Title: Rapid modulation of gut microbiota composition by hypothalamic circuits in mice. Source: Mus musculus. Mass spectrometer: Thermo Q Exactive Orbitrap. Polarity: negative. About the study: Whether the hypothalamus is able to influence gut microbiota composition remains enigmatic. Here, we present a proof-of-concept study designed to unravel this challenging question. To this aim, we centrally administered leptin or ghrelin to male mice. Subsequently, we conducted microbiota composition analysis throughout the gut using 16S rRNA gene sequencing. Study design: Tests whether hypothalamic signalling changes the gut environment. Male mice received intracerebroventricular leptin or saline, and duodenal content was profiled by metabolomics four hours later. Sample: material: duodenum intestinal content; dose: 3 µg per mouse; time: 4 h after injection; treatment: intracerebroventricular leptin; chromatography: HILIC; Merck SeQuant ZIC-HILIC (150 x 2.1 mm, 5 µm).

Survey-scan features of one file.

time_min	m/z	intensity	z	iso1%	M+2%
0.29	307.8730	1.8e4	-	-	-
0.35	91.0015	4.7e5	-	-	-
0.35	109.0169	1.8e4	-	-	-
0.40	157.0129	3.1e4	-	-	-
0.40	210.9319	2.2e4	-	-	-
0.40	90.9893	2.1e4	-	-	-
0.40	125.0257	1.8e4	-	-	-
0.45	177.9066	1.4e5	-	-	-
0.45	140.9873	6.5e4	-	-	-
0.45	137.0003	6.5e4	-	-	-
0.45	216.8769	3.2e4	-	-	-
0.45	62.0013	1.7e4	-	-	-
0.45	121.9526	1.6e4	-	-	-
0.45	132.9880	1.4e4	-	-	-
0.51	89.0251	8.1e5	-	-	-
0.51	121.9453	7.6e5	-	-	-
0.51	124.9852	6.0e5	-	-	-
0.51	118.9320	4.4e4	-	-	-
0.51	84.0207	2.5e4	-	-	-
0.51	193.8554	2.2e4	-	-	-
0.51	194.0833	1.9e4	-	-	-
0.56	182.9829	3.6e5	-	-	-
0.56	208.9349	5.7e4	-	-	-
0.56	96.9230	5.2e4	-	-	-
0.56	213.9380	2.5e4	-	-	-
0.56	124.0085	2.0e4	-	-	-
0.56	61.9752	1.6e4	-	-	-
0.62	183.0052	1.3e5	-	-	-
0.62	182.9236	6.0e4	-	-	-
0.62	91.0144	3.3e4	-	-	-
0.62	150.0319	2.2e4	-	-	-
0.67	115.0162	4.5e4	-	-	-
0.67	186.0426	2.4e4	-	-	-
0.67	201.0778	1.5e4	-	-	-
0.78	132.9931	7.1e5	-	-	-
0.78	91.0073	5.4e5	-	-	-
0.78	182.9982	3.4e5	-	-	-
0.78	113.0257	2.7e4	-	-	-
0.84	565.2850	2.0e5	-	-	-
0.89	279.2329	5.0e5	-	-	-
0.89	281.2486	1.0e5	-	-	-
0.95	311.2229	7.8e5	-	-	-
0.95	375.2757	4.3e5	-	-	-
0.95	377.1989	2.9e5	-	-	-
0.95	393.1933	2.7e5	-	-	-
0.95	349.2403	1.9e5	-	-	-
0.95	363.1817	1.6e5	-	-	-
0.95	389.2010	1.6e5	-	-	-
0.95	365.2470	1.2e5	-	-	-
0.95	255.2329	7.8e4	-	-	-
0.95	416.2644	7.6e4	-	-	-
1.00	187.0985	3.4e5	-	-	-
1.00	79.9565	1.4e5	-	-	-
1.00	158.9922	1.4e5	-	-	-
1.00	79.9550	7.9e4	-	-	-
1.00	142.0521	7.3e4	-	-	-
1.00	381.1924	4.8e4	-	-	-
1.06	96.0099	2.8e5	-	-	-
1.06	323.1284	2.3e5	-	-	-
1.06	166.0155	2.2e5	-	-	-
1.06	425.2777	1.7e5	-	-	-
1.06	515.2677	1.5e5	-	-	-
1.06	129.0207	1.4e5	-	-	-
1.06	122.0009	1.0e5	-	-	-
1.12	331.1222	5.6e5	-	-	-
1.12	235.0258	4.2e5	-	-	-
1.12	510.2525	3.6e5	1	31	-
1.12	92.9755	7.4e4	-	-	-
1.12	84.9437	5.4e4	-	-	-
1.12	90.0285	3.7e4	-	-	-
1.12	208.0548	2.4e4	-	-	-
1.17	405.1590	4.5e5	-	-	-
1.17	138.0209	4.1e5	-	-	-
1.17	121.0057	3.4e5	-	-	-
1.17	185.0827	3.1e5	-	-	-
1.17	132.0501	2.6e5	-	-	-
1.17	134.8959	2.2e5	-	-	-
1.17	118.0172	1.6e5	-	-	-
1.17	233.1549	1.5e5	-	-	-
1.17	138.0321	1.4e5	-	-	-
1.17	145.0515	9.3e4	-	-	-
1.17	126.0209	8.4e4	-	-	-
1.17	137.0004	8.1e4	-	-	-
1.17	136.0528	8.1e4	-	-	-
1.17	156.0063	7.6e4	-	-	-
1.17	129.0319	7.2e4	-	-	-
1.17	91.0102	5.7e4	-	-	-
1.17	69.0094	5.5e4	-	-	-
1.17	471.2803	5.3e4	-	-	-
1.17	133.9931	3.2e4	-	-	-
1.23	281.0988	6.1e5	-	-	-
1.23	441.2412	5.0e5	1	29	-
1.23	171.0673	1.6e5	-	-	-
1.23	126.9303	1.5e5	-	-	-
1.23	109.0420	1.3e5	-	-	-
1.23	63.9925	7.9e4	-	-	-
1.23	857.5206	3.9e4	-	-	-
1.28	218.9656	4.7e5	-	-	-
1.28	210.9840	4.6e5	-	-	-
1.28	134.0009	4.1e5	-	-	-
1.28	79.9574	2.6e5	-	-	-
1.28	271.2275	2.4e5	-	-	-
1.28	227.1292	2.0e5	-	-	-
1.28	101.0254	1.9e5	-	-	-
1.28	191.0105	1.7e5	-	-	-
1.28	157.0516	1.5e5	-	-	-
1.28	225.1134	1.5e5	-	-	-
1.28	220.9629	1.2e5	-	-	-
1.28	126.9063	7.9e4	-	-	-
1.28	125.0368	5.0e4	-	-	-
1.34	287.0357	8.4e5	-	-	-
1.34	143.0361	7.3e5	-	-	-
1.34	285.1705	6.2e5	-	-	-
1.34	201.1139	5.5e5	-	-	-
1.34	113.0257	3.7e5	-	-	-
1.34	387.2390	3.1e5	-	-	-
1.34	159.0674	2.5e5	-	-	-
1.34	371.2442	2.0e5	-	-	-
1.34	94.0054	2.0e5	-	-	-
1.34	61.9862	2.0e5	-	-	-
1.34	199.0984	2.0e5	-	-	-
1.34	91.9908	1.7e5	-	-	-
1.34	369.2283	1.6e5	-	-	-
1.34	348.1667	1.4e5	-	-	-
1.34	145.0881	1.4e5	-	-	-
1.34	269.1393	1.2e5	-	-	-
1.34	149.0474	1.2e5	-	-	-
1.34	122.9771	1.2e5	-	-	-
1.34	186.0781	1.2e5	-	-	-
1.34	333.1697	9.1e4	-	-	-
1.34	209.0494	8.5e4	-	-	-
1.34	219.1070	6.1e4	-	-	-
1.39	389.2548	6.5e5	-	-	-
1.39	133.0155	5.9e5	-	-	-
1.39	214.1090	4.2e5	-	-	-
1.39	283.1549	3.7e5	-	-	-
1.39	160.8430	2.8e5	-	-	-
1.39	173.0829	2.4e5	-	-	-
1.39	349.2021	1.6e5	-	-	-
1.39	161.0830	1.5e5	-	-	-
1.39	395.2078	1.1e5	-	-	-
1.39	165.0314	1.1e5	-	-	-
1.39	163.0412	9.8e4	-	-	-
1.45	195.0339	4.8e5	-	-	-
1.45	176.0395	4.1e5	-	-	-
1.45	96.9610	3.7e5	-	-	-
1.45	241.1083	1.5e5	-	-	-
1.45	187.0620	1.2e5	-	-	-
1.45	110.0009	1.1e5	-	-	-
1.45	151.0412	9.2e4	-	-	-
1.45	182.9219	5.9e4	-	-	-
1.45	91.0139	5.5e4	-	-	-
1.50	178.0519	7.1e5	-	-	-
1.50	138.9718	3.9e5	-	-	-
1.50	116.9082	3.5e5	-	-	-
1.50	325.1841	2.9e5	-	-	-
1.50	118.9052	2.4e5	-	-	-
1.50	142.0519	1.7e5	-	-	-
1.50	403.2340	1.7e5	-	-	-
1.50	191.9948	1.2e5	-	-	-
1.50	243.1238	1.2e5	-	-	-
1.50	223.0650	9.0e4	-	-	-
1.56	372.1851	4.7e5	-	-	-
1.56	235.0284	4.6e5	-	-	-
1.56	443.2562	4.0e5	-	-	-
1.56	416.2114	2.7e5	-	-	-
1.56	175.0619	2.1e5	-	-	-
1.56	173.0463	1.5e5	-	-	-
1.56	291.0906	1.3e5	-	-	-
1.61	736.5198	5.6e5	-	-	-
1.61	363.0182	5.2e5	-	-	-
1.61	188.9505	4.2e5	-	-	-
1.61	353.0337	3.8e5	-	-	-
1.61	340.2244	3.4e5	-	-	-
1.61	356.2194	1.8e5	-	-	-
1.61	116.0448	1.6e5	-	-	-
1.61	189.9504	7.8e4	-	-	-
1.61	122.0261	3.9e4	-	-	-
1.67	385.1869	6.0e5	-	-	-
1.67	261.0072	5.8e5	-	-	-
1.67	401.2187	5.4e5	-	-	-
1.67	236.0052	3.9e5	-	-	-
1.67	208.9863	3.8e5	-	-	-
1.67	413.2184	2.0e5	-	-	-
1.67	144.9930	1.6e5	-	-	-
1.67	183.0047	1.2e5	-	-	-
1.67	400.1801	1.1e5	-	-	-
1.67	82.9465	5.4e4	-	-	-
1.72	132.8691	6.0e5	-	-	-
1.72	388.1800	3.1e5	-	-	-
1.72	174.0781	2.9e5	-	-	-
1.72	139.0082	1.9e5	-	-	-
1.72	415.2003	1.7e5	-	-	-
1.72	243.9680	1.5e5	-	-	-
1.72	311.0230	1.4e5	-	-	-
1.72	144.9609	5.3e4	-	-	-
1.77	188.0936	7.2e5	-	-	-
1.77	344.1826	4.8e5	-	-	-
1.77	71.0139	4.4e5	-	-	-
1.77	84.0096	2.7e5	-	-	-
